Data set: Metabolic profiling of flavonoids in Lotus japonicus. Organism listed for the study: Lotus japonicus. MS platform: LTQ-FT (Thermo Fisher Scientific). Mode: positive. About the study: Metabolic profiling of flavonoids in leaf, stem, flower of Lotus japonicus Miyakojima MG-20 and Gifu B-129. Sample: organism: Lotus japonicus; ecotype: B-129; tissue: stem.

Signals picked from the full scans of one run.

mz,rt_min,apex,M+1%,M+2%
463.178,32.84,1.8e4,-,-
879.252,32.84,1.1e4,48,-
458.223,32.85,3.3e4,16,-
591.205,32.85,2.8e4,27,-
551.212,32.85,2.4e4,24,-
658.234,32.85,1.0e4,-,-
597.181,32.85,8.8e3,-,-
776.296,32.89,1.6e4,41,-
309.998,32.90,1.9e4,-,-
313.578,32.90,9.9e3,-,-
494.148,32.92,1.2e4,-,-
271.188,32.94,2.6e4,-,-
308.000,32.94,1.9e4,-,-
517.189,32.94,1.1e4,-,-
649.137,32.96,3.7e4,27,-
936.237,32.96,1.7e4,40,-
495.207,32.96,1.3e4,27,-
313.578,32.96,9.1e3,33,-
376.038,32.99,3.3e4,-,-
271.188,32.99,2.8e4,26,-
235.180,32.99,2.3e4,14,-
249.206,33.00,2.1e4,18,-
503.116,33.04,1.4e4,30,-
757.218,33.04,9.7e3,-,-
673.231,33.05,2.0e4,31,-
527.169,33.05,8.9e3,-,-
340.639,33.07,2.0e4,32,-
562.176,33.07,1.2e4,-,-
340.635,33.07,8.7e3,-,-
475.145,33.09,2.9e4,26,-
703.258,33.09,1.7e4,42,-
462.161,33.09,1.1e4,-,-
497.127,33.09,8.8e3,27,-
449.108,33.10,9.1e3,-,-
445.134,33.12,2.8e4,20,-
603.132,33.12,1.5e4,24,-
467.116,33.12,1.4e4,-,-
699.287,33.12,1.0e4,45,-
290.575,33.12,9.8e3,32,-
814.987,33.14,2.2e4,26,-
235.180,33.14,2.0e4,20,-
309.998,33.14,2.0e4,-,-
1197.290,33.14,1.8e4,57,21
308.001,33.14,1.7e4,-,-
700.338,33.14,1.1e4,35,-
818.982,33.14,1.1e4,-,-
812.990,33.14,9.5e3,21,-
298.083,33.14,9.1e3,24,-
433.113,33.16,2.9e4,23,-
614.139,33.16,1.2e4,52,-
297.580,33.17,3.7e4,50,-
749.226,33.17,2.2e4,39,-
477.197,33.20,2.7e4,22,-
1001.349,33.20,1.4e4,53,-
719.143,33.20,1.1e4,-,-
517.189,33.22,2.1e4,24,-
512.234,33.22,1.9e4,20,-
459.186,33.22,1.3e4,-,-
644.259,33.24,2.0e4,35,-
540.190,33.24,2.0e4,21,-
235.180,33.25,2.1e4,-,-
249.206,33.25,2.0e4,20,-
718.291,33.25,1.1e4,43,-
562.213,33.29,2.6e4,28,-
271.188,33.29,2.4e4,-,-
567.168,33.29,1.1e4,22,-
642.239,33.29,1.1e4,31,25
352.160,33.31,1.4e4,18,-
357.115,33.31,9.5e3,-,-
271.188,33.35,2.4e4,-,-
404.155,33.35,2.0e4,18,-
249.206,33.35,1.7e4,-,-
308.000,33.35,1.6e4,-,-
714.260,33.35,1.6e4,42,-
719.215,33.35,9.6e3,39,-
376.038,33.37,3.6e4,-,-
309.998,33.37,1.7e4,-,-
409.110,33.39,1.3e4,-,-
786.281,33.41,2.5e4,39,-
550.243,33.41,2.2e4,27,-
308.000,33.41,1.8e4,-,-
589.191,33.41,1.2e4,43,-
791.236,33.41,1.2e4,-,-
811.228,33.41,1.2e4,36,-
1030.259,33.41,1.1e4,46,-
378.035,33.42,3.5e4,-,-
746.286,33.42,1.9e4,48,-
252.086,33.42,1.1e4,-,-
751.241,33.42,1.0e4,-,-
249.206,33.45,2.3e4,-,-
928.270,33.47,1.1e4,46,-
862.297,33.52,2.4e4,34,13
309.998,33.54,1.6e4,19,-
681.276,33.57,2.0e4,41,-
459.222,33.57,1.4e4,24,-
499.215,33.57,1.1e4,29,-
249.206,33.61,1.8e4,-,-
235.180,33.66,2.3e4,-,-
521.223,33.66,9.7e3,-,-
352.160,33.67,1.0e4,-,-
